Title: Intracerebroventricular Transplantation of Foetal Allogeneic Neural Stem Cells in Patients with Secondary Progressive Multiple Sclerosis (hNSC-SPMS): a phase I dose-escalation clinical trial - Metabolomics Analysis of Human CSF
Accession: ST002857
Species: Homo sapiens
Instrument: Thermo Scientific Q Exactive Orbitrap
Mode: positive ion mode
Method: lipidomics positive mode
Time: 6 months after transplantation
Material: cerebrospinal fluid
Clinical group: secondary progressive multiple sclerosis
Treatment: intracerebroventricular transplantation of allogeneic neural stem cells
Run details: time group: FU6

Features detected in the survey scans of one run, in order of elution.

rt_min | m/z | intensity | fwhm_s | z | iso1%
0.94 | 142.0349 | 1.8e5 | 64 | 1 | 15
0.94 | 199.0753 | 3.1e4 | 35 | - | -
0.94 | 225.0717 | 2.3e4 | 13 | - | -
0.94 | 432.0683 | 1.7e4 | 9 | - | -
0.96 | 486.0948 | 8.5e4 | 7 | - | -
0.96 | 227.1058 | 7.8e4 | 81 | - | -
0.96 | 184.1333 | 1.9e4 | 13 | - | -
0.96 | 562.1287 | 1.7e4 | 7 | - | -
0.98 | 228.2686 | 6.9e4 | 10 | - | -
0.98 | 226.1090 | 5.3e4 | 75 | - | -
0.98 | 204.0900 | 4.3e4 | 37 | - | -
0.98 | 202.0559 | 4.3e4 | 39 | - | -
0.98 | 427.0886 | 3.5e4 | 13 | - | -
0.98 | 325.2011 | 2.8e4 | 5 | - | -
0.98 | 457.1985 | 2.2e4 | 10 | - | -
0.98 | 148.1331 | 2.1e4 | 22 | - | -
0.98 | 300.0239 | 2.0e4 | 22 | - | -
0.98 | 391.0125 | 1.9e4 | 18 | - | -
1.00 | 241.0858 | 1.7e5 | 80 | - | -
1.00 | 349.0005 | 6.5e4 | 32 | - | -
1.00 | 397.1412 | 3.1e4 | 14 | - | -
1.00 | 390.0170 | 2.9e4 | 19 | - | -
1.00 | 505.1985 | 2.5e4 | 12 | - | -
1.00 | 139.0179 | 1.7e4 | 12 | - | -
1.00 | 246.1436 | 1.7e4 | 14 | - | -
1.02 | 404.9930 | 6.1e4 | 55 | - | -
1.02 | 221.0870 | 4.0e4 | 36 | - | -
1.02 | 243.1189 | 2.8e4 | 31 | - | -
1.02 | 368.0717 | 1.8e4 | 14 | - | -
1.04 | 429.0469 | 9.3e4 | 10 | 1 | 34
1.04 | 244.1030 | 8.8e4 | 66 | - | -
1.04 | 179.0763 | 5.3e4 | 36 | - | -
1.04 | 303.0773 | 4.4e4 | 28 | - | -
1.04 | 158.0488 | 4.1e4 | 36 | - | -
1.04 | 307.0626 | 2.8e4 | 24 | - | -
1.04 | 489.2243 | 2.8e4 | 31 | - | -
1.04 | 424.2176 | 1.9e4 | 9 | - | -
1.04 | 187.0828 | 1.8e4 | 16 | - | -
1.04 | 172.0969 | 1.8e4 | 12 | - | -
1.04 | 176.0231 | 1.6e4 | 14 | - | -
1.04 | 194.1179 | 1.6e4 | 12 | - | -
1.04 | 230.1749 | 1.6e4 | 12 | - | -
1.07 | 158.0125 | 1.2e5 | 40 | - | -
1.07 | 359.0561 | 1.2e5 | 15 | - | -
1.07 | 487.2802 | 3.4e4 | 10 | - | -
1.07 | 290.2688 | 3.2e4 | 21 | - | -
1.07 | 439.1874 | 2.4e4 | 10 | - | -
1.07 | 350.0018 | 2.4e4 | 21 | - | -
1.07 | 364.9788 | 2.3e4 | 16 | - | -
1.07 | 157.0971 | 2.2e4 | 27 | - | -
1.07 | 319.0550 | 2.2e4 | 18 | - | -
1.07 | 381.1668 | 2.0e4 | 13 | - | -
1.07 | 297.2424 | 1.9e4 | 18 | - | -
1.07 | 651.1217 | 1.7e4 | 13 | - | -
1.07 | 282.2792 | 1.6e4 | 7 | - | -
1.09 | 487.0918 | 1.9e5 | 8 | 1 | 32
1.09 | 503.0658 | 9.5e4 | 6 | 1 | 45
1.09 | 297.2036 | 8.6e4 | 5 | - | -
1.09 | 465.1099 | 6.7e4 | 6 | - | -
1.09 | 448.0997 | 4.5e4 | 10 | - | -
1.09 | 407.1013 | 3.7e4 | 12 | - | -
1.09 | 449.0967 | 2.7e4 | 5 | - | -
1.09 | 363.1561 | 2.5e4 | 19 | - | -
1.09 | 168.1131 | 2.1e4 | 27 | - | -
1.09 | 433.0469 | 1.9e4 | 7 | - | -
1.09 | 197.1285 | 1.8e4 | 16 | - | -
1.11 | 309.2059 | 2.6e5 | 8 | 1 | 18
1.11 | 389.0153 | 8.0e4 | 54 | - | -
1.11 | 385.1194 | 5.8e4 | 9 | - | -
1.11 | 331.1882 | 3.6e4 | 6 | - | -
1.11 | 705.2105 | 2.7e4 | 37 | - | -
1.11 | 262.1497 | 2.7e4 | 21 | - | -
1.11 | 264.1718 | 2.5e4 | 21 | - | -
1.11 | 328.0905 | 2.3e4 | 18 | - | -
1.11 | 139.1229 | 2.2e4 | 33 | - | -
1.11 | 301.0442 | 2.2e4 | 8 | - | -
1.11 | 239.1489 | 1.9e4 | 18 | - | -
1.13 | 367.2454 | 2.8e4 | 13 | - | -
1.13 | 286.0784 | 2.6e4 | 23 | - | -
1.13 | 347.1211 | 2.0e4 | 13 | - | -
1.13 | 420.9700 | 2.0e4 | 18 | - | -
1.13 | 364.0164 | 1.9e4 | 10 | - | -
1.17 | 398.0838 | 1.3e5 | 5 | - | -
1.17 | 413.0616 | 1.2e5 | 9 | - | -
1.17 | 399.0804 | 9.7e4 | 9 | - | -
1.17 | 419.0649 | 9.4e4 | 6 | - | -
1.17 | 137.7190 | 6.5e4 | 15 | - | -
1.17 | 171.1491 | 5.7e4 | 65 | - | -
1.17 | 441.0469 | 3.1e4 | 9 | - | -
1.19 | 252.0348 | 2.9e5 | 6 | - | -
1.19 | 329.1263 | 2.8e5 | 11 | - | -
1.19 | 267.0342 | 2.8e5 | 7 | 1 | 24
1.19 | 266.9979 | 2.6e5 | 6 | - | -
1.19 | 266.0867 | 2.6e5 | 7 | - | -
1.19 | 194.0298 | 2.5e5 | 5 | - | -
1.19 | 265.0897 | 2.5e5 | 7 | - | -
1.19 | 140.0018 | 2.4e5 | 101 | - | -
1.19 | 288.0782 | 2.4e5 | 7 | - | -
1.19 | 170.0341 | 2.3e5 | 5 | - | -
1.19 | 287.0967 | 2.1e5 | 7 | - | -
1.19 | 253.0159 | 2.1e5 | 6 | - | -
1.19 | 192.9798 | 2.1e5 | 7 | - | -
1.19 | 253.9964 | 2.0e5 | 6 | - | -
1.19 | 153.0208 | 1.9e5 | 5 | - | -
1.19 | 161.0658 | 1.8e5 | 181 | - | -
1.19 | 417.1235 | 1.8e5 | 6 | - | -
1.19 | 177.1255 | 1.8e5 | 7 | - | -
1.19 | 251.0032 | 1.8e5 | 6 | - | -
1.19 | 254.0140 | 1.8e5 | 6 | - | -
1.19 | 308.0254 | 1.7e5 | 6 | - | -
1.19 | 193.0502 | 1.6e5 | 6 | - | -
1.19 | 208.0396 | 1.3e5 | 6 | - | -
1.19 | 449.0498 | 1.2e5 | 5 | - | -
1.19 | 433.0625 | 1.1e5 | 5 | 1 | 45
1.19 | 438.6141 | 1.1e5 | 7 | - | -
1.19 | 396.0695 | 1.1e5 | 5 | - | -
1.19 | 558.1341 | 1.1e5 | 6 | - | -
1.19 | 234.0068 | 1.0e5 | 5 | - | -
1.19 | 271.0650 | 1.0e5 | 7 | - | -
1.19 | 134.6397 | 1.0e5 | 6 | - | -
1.19 | 253.1456 | 9.4e4 | 7 | - | -
1.19 | 290.0582 | 8.8e4 | 9 | - | -
1.19 | 176.9849 | 8.8e4 | 6 | - | -
1.19 | 345.1022 | 8.7e4 | 6 | - | -
1.19 | 291.0557 | 8.4e4 | 5 | - | -
1.19 | 125.1002 | 8.3e4 | 5 | - | -
1.19 | 447.1642 | 7.9e4 | 5 | - | -
1.19 | 247.0118 | 7.8e4 | 9 | - | -
1.19 | 272.0476 | 7.7e4 | 5 | - | -
1.19 | 291.0379 | 7.5e4 | 6 | - | -
1.19 | 286.0089 | 7.1e4 | 7 | - | -
1.19 | 345.0671 | 7.1e4 | 6 | - | -
1.19 | 178.4754 | 6.9e4 | 6 | - | -
1.19 | 388.9002 | 6.2e4 | 5 | - | -
1.19 | 176.0193 | 5.9e4 | 5 | - | -
1.19 | 327.1470 | 5.8e4 | 6 | - | -
1.19 | 166.0544 | 4.9e4 | 57 | - | -
1.19 | 211.9900 | 4.8e4 | 6 | - | -
1.19 | 419.2617 | 4.6e4 | 36 | - | -
1.19 | 291.1952 | 4.2e4 | 9 | - | -
1.19 | 221.1174 | 4.1e4 | 15 | - | -
1.21 | 373.0810 | 2.9e5 | 7 | - | -
1.21 | 343.0890 | 2.8e5 | 7 | - | -
1.21 | 212.0808 | 2.7e5 | 6 | - | -
1.21 | 152.0236 | 2.7e5 | 5 | - | -
1.21 | 284.0290 | 2.7e5 | 7 | - | -
1.21 | 153.0033 | 2.4e5 | 5 | - | -
1.21 | 208.0312 | 2.4e5 | 6 | - | -
1.21 | 303.0551 | 2.3e5 | 6 | - | -
1.21 | 133.0133 | 1.8e5 | 7 | - | -
1.21 | 487.0785 | 1.6e5 | 5 | - | -
1.21 | 289.0758 | 1.5e5 | 6 | - | -
1.21 | 268.0883 | 1.4e5 | 9 | - | -
1.21 | 270.0678 | 1.3e5 | 7 | - | -
1.21 | 327.2527 | 7.8e4 | 16 | - | -
1.21 | 596.2022 | 7.5e4 | 59 | 1 | 56
1.21 | 308.1163 | 7.1e4 | 9 | - | -
1.21 | 483.2714 | 6.5e4 | 37 | - | -
1.21 | 237.0791 | 6.1e4 | 10 | - | -
1.21 | 333.0849 | 5.8e4 | 7 | - | -
1.21 | 268.0664 | 5.6e4 | 5 | - | -
1.21 | 375.0767 | 5.2e4 | 9 | - | -
1.21 | 467.2618 | 5.0e4 | 24 | - | -
1.21 | 200.9965 | 3.6e4 | 48 | - | -
1.21 | 185.1285 | 2.7e4 | 32 | - | -
1.23 | 361.0077 | 1.6e5 | 5 | - | -
1.23 | 341.0178 | 1.5e5 | 4 | - | -
1.23 | 455.2533 | 1.3e5 | 5 | - | -
1.23 | 669.2208 | 1.1e5 | 52 | - | -
1.23 | 382.0441 | 1.0e5 | 5 | 1 | 39
1.23 | 397.2006 | 8.4e4 | 9 | - | -
1.23 | 401.0748 | 6.9e4 | 5 | - | -
1.23 | 479.3202 | 6.7e4 | 20 | - | -
1.23 | 200.0230 | 4.8e4 | 52 | - | -
1.23 | 521.1360 | 4.0e4 | 61 | - | -
1.23 | 485.2728 | 3.9e4 | 23 | - | -
1.23 | 327.0947 | 3.9e4 | 41 | - | -
1.23 | 515.0659 | 3.3e4 | 19 | - | -
1.23 | 140.9857 | 3.3e4 | 48 | - | -
1.23 | 593.1573 | 3.2e4 | 31 | - | -
1.23 | 154.0974 | 3.1e4 | 59 | - | -
1.23 | 596.2234 | 3.0e4 | 30 | - | -
1.23 | 182.0317 | 2.9e4 | 47 | - | -
1.26 | 373.2944 | 2.0e5 | 7 | - | -
1.26 | 411.2501 | 1.7e5 | 6 | - | -
1.26 | 390.3208 | 1.1e5 | 6 | - | -
1.26 | 431.3474 | 1.0e5 | 9 | - | -
1.26 | 330.1266 | 4.6e4 | 13 | - | -
1.26 | 274.2739 | 4.4e4 | 35 | - | -
1.26 | 569.1923 | 3.8e4 | 57 | - | -
1.28 | 307.0122 | 2.4e4 | 11 | - | -
1.30 | 326.0933 | 8.7e4 | 66 | - | -
1.30 | 322.9897 | 5.9e4 | 43 | - | -
1.30 | 202.0559 | 3.3e4 | 14 | - | -
1.32 | 249.1847 | 4.2e4 | 11 | - | -
1.32 | 288.9919 | 4.1e4 | 13 | - | -
1.32 | 248.0048 | 4.0e4 | 11 | - | -
1.32 | 331.0042 | 3.7e4 | 13 | - | -
1.32 | 284.9723 | 3.2e4 | 13 | - | -
1.32 | 281.9517 | 3.2e4 | 14 | - | -
1.32 | 283.2628 | 3.0e4 | 15 | - | -
1.32 | 347.1214 | 2.8e4 | 11 | - | -
1.32 | 486.9956 | 2.8e4 | 6 | - | -
1.34 | 411.0094 | 5.6e4 | 14 | - | -
1.34 | 202.1287 | 4.7e4 | 62 | - | -
1.34 | 671.2176 | 4.1e4 | 37 | - | -
1.34 | 286.9964 | 3.8e4 | 11 | - | -
1.34 | 461.2891 | 3.6e4 | 15 | - | -
1.34 | 230.2476 | 3.4e4 | 13 | - | -
1.34 | 218.1064 | 3.4e4 | 14 | - | -
1.34 | 243.1189 | 3.2e4 | 8 | - | -
1.34 | 262.1497 | 3.2e4 | 11 | - | -
1.34 | 199.0753 | 2.7e4 | 11 | - | -
1.34 | 762.1781 | 2.2e4 | 6 | - | -
1.36 | 279.1591 | 5.9e4 | 34 | - | -
1.36 | 301.1405 | 4.8e4 | 16 | - | -
1.36 | 330.0087 | 4.4e4 | 15 | - | -
1.36 | 183.0114 | 3.0e4 | 10 | - | -
1.36 | 201.0971 | 2.8e4 | 9 | - | -
1.36 | 493.0125 | 2.2e4 | 6 | - | -
1.38 | 486.0947 | 1.0e5 | 8 | - | -
1.38 | 177.0433 | 1.0e5 | 71 | - | -
1.38 | 496.3393 | 9.4e4 | 8 | - | -
1.38 | 335.1251 | 4.8e4 | 16 | - | -
1.38 | 179.0763 | 4.2e4 | 15 | - | -
1.38 | 239.1488 | 3.1e4 | 9 | - | -
1.40 | 269.2472 | 3.5e4 | 13 | - | -
1.40 | 286.0784 | 3.5e4 | 13 | - | -
1.40 | 186.0857 | 3.2e4 | 41 | - | -
1.42 | 186.0793 | 2.5e5 | 109 | - | -
1.42 | 139.1229 | 3.0e4 | 11 | - | -
1.42 | 146.1175 | 2.7e4 | 13 | - | -
1.45 | 561.1102 | 2.4e5 | 6 | 1 | 39
1.45 | 577.0841 | 1.1e5 | 6 | - | -
1.45 | 298.3467 | 6.9e4 | 10 | - | -
1.45 | 367.0701 | 6.3e4 | 50 | - | -
1.45 | 303.0772 | 5.2e4 | 15 | - | -
1.45 | 503.1069 | 4.2e4 | 9 | - | -
1.45 | 265.1680 | 3.7e4 | 13 | - | -
1.45 | 319.0549 | 2.8e4 | 11 | - | -
1.45 | 177.0797 | 2.7e4 | 11 | - | -
1.45 | 449.0497 | 2.5e4 | 6 | - | -
1.47 | 521.1180 | 2.1e5 | 6 | 1 | 50
1.47 | 556.1542 | 2.0e5 | 5 | - | -
1.47 | 447.0989 | 1.8e5 | 11 | 1 | 42
1.47 | 487.0929 | 1.7e5 | 10 | 1 | 33
1.47 | 597.1807 | 1.5e5 | 5 | 1 | 40
1.47 | 465.1096 | 7.6e4 | 5 | - | -
1.47 | 326.3780 | 5.7e4 | 5 | - | -
1.47 | 670.2180 | 5.3e4 | 39 | - | -
1.47 | 503.0657 | 5.0e4 | 6 | - | -
1.47 | 313.1434 | 4.4e4 | 33 | - | -
1.47 | 205.0859 | 4.2e4 | 14 | - | -
1.47 | 279.1478 | 3.2e4 | 13 | - | -
1.47 | 527.3192 | 3.2e4 | 14 | - | -
1.47 | 612.1643 | 2.6e4 | 13 | - | -
1.49 | 285.2423 | 2.9e5 | 6 | - | -
1.49 | 618.1008 | 1.9e5 | 7 | 1 | 53
1.49 | 385.2431 | 1.8e5 | 5 | - | -
1.49 | 303.2526 | 1.4e5 | 5 | - | -
1.49 | 434.1381 | 8.9e4 | 4 | - | -
1.49 | 399.1773 | 2.7e4 | 14 | - | -
1.51 | 558.1712 | 5.8e4 | 65 | - | -
1.51 | 257.2109 | 4.9e4 | 8 | - | -
1.51 | 139.9878 | 3.1e4 | 14 | - | -
1.53 | 153.0032 | 2.4e5 | 4 | - | -
1.53 | 633.1516 | 9.6e4 | 7 | - | -
1.53 | 158.0488 | 5.6e4 | 30 | - | -
1.53 | 201.0628 | 5.6e4 | 41 | - | -
1.55 | 252.1482 | 2.6e5 | 10 | - | -
1.55 | 192.9797 | 2.2e5 | 10 | - | -
1.55 | 125.1003 | 2.0e5 | 8 | - | -
1.55 | 208.0399 | 1.7e5 | 6 | - | -
1.55 | 345.0671 | 1.4e5 | 7 | - | -
1.55 | 374.0790 | 1.3e5 | 10 | - | -
1.55 | 178.4753 | 1.2e5 | 7 | - | -
1.55 | 497.1703 | 1.1e5 | 5 | - | -
1.55 | 538.1980 | 7.8e4 | 8 | - | -
1.55 | 339.0384 | 7.6e4 | 6 | - | -
1.55 | 134.0211 | 6.9e4 | 7 | - | -
1.55 | 184.0454 | 6.7e4 | 68 | - | -
1.55 | 128.1070 | 3.5e4 | 67 | - | -
1.57 | 133.0132 | 2.8e5 | 7 | - | -
1.57 | 252.0348 | 2.8e5 | 8 | - | -
1.57 | 194.0298 | 2.8e5 | 7 | - | -
1.57 | 359.0630 | 2.8e5 | 8 | - | -
1.57 | 286.0990 | 2.7e5 | 12 | - | -
1.57 | 253.0162 | 2.6e5 | 7 | - | -
1.57 | 170.0341 | 2.6e5 | 10 | - | -
1.57 | 357.0499 | 2.6e5 | 16 | - | -
1.57 | 177.1254 | 2.5e5 | 8 | - | -
1.57 | 288.0787 | 2.4e5 | 7 | - | -
1.57 | 265.0184 | 2.4e5 | 9 | - | -
1.57 | 270.0682 | 2.2e5 | 7 | - | -
1.57 | 308.0255 | 2.2e5 | 10 | - | -
1.57 | 193.0502 | 2.1e5 | 8 | - | -
1.57 | 235.1179 | 1.9e5 | 6 | - | -
1.57 | 253.9964 | 1.9e5 | 7 | - | -
1.57 | 254.0139 | 1.9e5 | 8 | - | -
1.57 | 134.6394 | 1.4e5 | 10 | - | -
1.57 | 289.0759 | 1.4e5 | 11 | - | -
1.57 | 345.1019 | 1.4e5 | 7 | - | -
1.57 | 194.0705 | 1.3e5 | 11 | - | -
1.57 | 268.0889 | 1.2e5 | 12 | - | -
1.57 | 438.6131 | 1.1e5 | 8 | - | -
1.57 | 268.0342 | 1.1e5 | 5 | - | -
1.57 | 234.0068 | 1.1e5 | 9 | - | -
1.57 | 291.0379 | 1.0e5 | 8 | - | -
1.57 | 206.0439 | 1.0e5 | 7 | - | -
1.57 | 358.3029 | 9.2e4 | 12 | - | -
1.57 | 324.9864 | 9.1e4 | 11 | - | -
1.57 | 291.0559 | 8.6e4 | 7 | - | -
1.57 | 339.0926 | 8.5e4 | 7 | - | -
1.57 | 143.0551 | 8.5e4 | 109 | - | -
1.57 | 526.3161 | 8.3e4 | 40 | - | -
1.57 | 176.0192 | 8.2e4 | 6 | - | -
1.57 | 342.9977 | 7.9e4 | 7 | - | -
1.57 | 177.1016 | 7.8e4 | 10 | - | -
1.57 | 272.0478 | 7.7e4 | 13 | - | -
1.57 | 273.0272 | 7.6e4 | 10 | - | -
1.57 | 150.7312 | 6.8e4 | 5 | - | -
1.57 | 203.0763 | 6.7e4 | 62 | - | -
1.57 | 505.1770 | 5.6e4 | 21 | - | -
1.57 | 175.7696 | 5.6e4 | 7 | - | -
1.59 | 472.1024 | 2.8e5 | 9 | - | -
1.59 | 331.1054 | 2.7e5 | 12 | - | -
1.59 | 255.1076 | 1.8e5 | 7 | - | -
1.59 | 473.0999 | 1.8e5 | 10 | - | -
1.59 | 487.0793 | 1.7e5 | 8 | - | -
1.59 | 271.0655 | 1.5e5 | 10 | - | -
1.59 | 195.0678 | 1.1e5 | 7 | - | -
1.59 | 265.2522 | 1.0e5 | 13 | - | -
1.59 | 344.0878 | 8.4e4 | 11 | - | -
1.59 | 269.9776 | 7.5e4 | 11 | - | -
1.59 | 327.1470 | 7.4e4 | 22 | - | -
1.59 | 176.0368 | 6.0e4 | 6 | - | -
1.59 | 203.0876 | 4.4e4 | 49 | - | -
1.59 | 198.2044 | 4.0e4 | 28 | - | -
1.61 | 431.3477 | 1.2e5 | 13 | - | -
1.61 | 339.2890 | 1.0e5 | 16 | - | -
1.61 | 295.1752 | 7.7e4 | 15 | - | -
1.61 | 255.1252 | 6.5e4 | 12 | - | -
1.61 | 483.1358 | 5.3e4 | 12 | - | -
1.63 | 357.2998 | 2.5e5 | 13 | - | -
1.63 | 449.0792 | 2.4e5 | 9 | 1 | 38
1.63 | 373.2943 | 2.3e5 | 13 | - | -
1.63 | 361.0072 | 2.1e5 | 6 | - | -
1.63 | 435.0544 | 1.7e5 | 9 | - | -
1.63 | 426.1102 | 1.4e5 | 4 | - | -
1.63 | 382.0439 | 1.4e5 | 11 | - | -
1.63 | 401.0751 | 1.4e5 | 11 | - | -
1.63 | 466.1040 | 1.2e5 | 5 | - | -
1.63 | 397.2927 | 1.1e5 | 13 | - | -
1.63 | 326.9651 | 1.0e5 | 7 | - | -
1.63 | 471.0603 | 1.0e5 | 5 | - | -
1.63 | 533.1389 | 9.5e4 | 6 | - | -
1.63 | 489.0575 | 9.4e4 | 15 | - | -
1.63 | 344.9762 | 8.7e4 | 5 | - | -
1.63 | 358.0493 | 7.8e4 | 18 | - | -
1.63 | 375.0592 | 5.2e4 | 5 | - | -
1.63 | 417.0333 | 5.0e4 | 10 | - | -
1.63 | 202.1286 | 4.5e4 | 10 | - | -
1.63 | 437.2724 | 4.3e4 | 41 | - | -
1.65 | 589.3268 | 2.2e5 | 4 | - | -
1.65 | 531.2736 | 1.6e5 | 5 | - | -
1.65 | 390.3207 | 1.3e5 | 9 | - | -
1.65 | 228.1594 | 4.4e4 | 36 | - | -
1.67 | 170.1174 | 8.9e4 | 20 | - | -
1.67 | 171.1490 | 6.7e4 | 16 | - | -
1.67 | 342.0713 | 6.2e4 | 64 | - | -
1.67 | 263.1338 | 6.2e4 | 54 | - | -
1.67 | 705.2113 | 5.5e4 | 11 | - | -
1.69 | 322.9894 | 4.1e4 | 7 | - | -
1.71 | 387.3100 | 1.9e5 | 6 | - | -
1.71 | 563.0896 | 1.5e5 | 4 | - | -
1.71 | 613.1460 | 1.2e5 | 4 | 1 | 59
1.71 | 337.0750 | 8.4e4 | 10 | - | -
1.71 | 670.2184 | 6.0e4 | 7 | - | -
1.71 | 367.0702 | 4.6e4 | 7 | - | -
1.71 | 265.1676 | 3.6e4 | 5 | - | -
1.73 | 635.1283 | 2.2e5 | 5 | 1 | 56
1.73 | 447.0997 | 2.1e5 | 9 | 1 | 33
1.73 | 595.1364 | 1.6e5 | 6 | 1 | 51
1.73 | 651.1022 | 1.1e5 | 5 | - | -
1.73 | 542.1030 | 1.0e5 | 6 | - | -
1.73 | 329.0067 | 9.7e4 | 10 | - | -
1.73 | 354.3358 | 6.6e4 | 10 | - | -
1.73 | 344.9847 | 5.4e4 | 9 | - | -
1.73 | 241.0358 | 4.9e4 | 7 | - | -
1.73 | 299.2575 | 4.4e4 | 5 | - | -
1.73 | 297.2786 | 4.3e4 | 5 | - | -
1.75 | 341.3051 | 5.1e4 | 10 | - | -
1.77 | 521.1176 | 2.3e5 | 11 | 1 | 48
1.77 | 496.3399 | 1.4e5 | 10 | - | -
1.77 | 441.2245 | 4.5e4 | 11 | - | -
1.80 | 485.2723 | 4.6e4 | 11 | - | -
1.82 | 342.0542 | 1.8e5 | 5 | - | -
1.82 | 610.2381 | 1.3e5 | 5 | - | -
1.82 | 326.3780 | 1.3e5 | 11 | - | -
1.82 | 632.1910 | 9.3e4 | 30 | - | -
